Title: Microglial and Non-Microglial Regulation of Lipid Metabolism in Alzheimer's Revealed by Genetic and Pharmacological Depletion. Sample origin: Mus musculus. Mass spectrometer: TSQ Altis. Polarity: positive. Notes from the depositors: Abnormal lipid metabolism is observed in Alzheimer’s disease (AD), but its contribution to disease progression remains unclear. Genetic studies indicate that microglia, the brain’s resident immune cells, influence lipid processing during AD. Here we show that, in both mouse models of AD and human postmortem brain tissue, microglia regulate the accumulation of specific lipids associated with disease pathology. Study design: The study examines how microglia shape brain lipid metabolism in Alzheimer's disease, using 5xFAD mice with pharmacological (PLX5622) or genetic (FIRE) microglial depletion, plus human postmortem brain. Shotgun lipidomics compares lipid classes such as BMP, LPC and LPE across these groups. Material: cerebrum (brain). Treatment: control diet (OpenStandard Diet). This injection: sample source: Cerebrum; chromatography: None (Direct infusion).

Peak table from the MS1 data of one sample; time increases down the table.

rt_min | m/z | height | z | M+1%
6.81 | 655.7 | 1.7e5 | - | -
6.83 | 866.4 | 1.8e5 | - | -
6.83 | 987.9 | 1.7e5 | - | -
6.84 | 973.3 | 2.5e5 | - | -
6.84 | 885.3 | 2.2e5 | - | -
6.84 | 971.5 | 1.9e5 | - | -
6.84 | 881.3 | 1.7e5 | - | -
6.84 | 976.0 | 1.7e5 | - | -
6.85 | 611.5 | 2.5e5 | - | -
6.85 | 997.4 | 2.0e5 | - | -
6.85 | 638.1 | 1.9e5 | - | -
6.85 | 873.2 | 1.7e5 | - | -
6.87 | 944.7 | 3.4e5 | - | -
6.88 | 673.6 | 3.3e5 | - | -
6.88 | 930.0 | 1.8e5 | - | -
6.89 | 826.0 | 2.1e5 | - | -
6.89 | 898.2 | 1.9e5 | - | -
6.93 | 852.3 | 2.2e5 | - | -
6.93 | 891.6 | 1.9e5 | - | -
6.95 | 855.7 | 7.3e5 | - | -
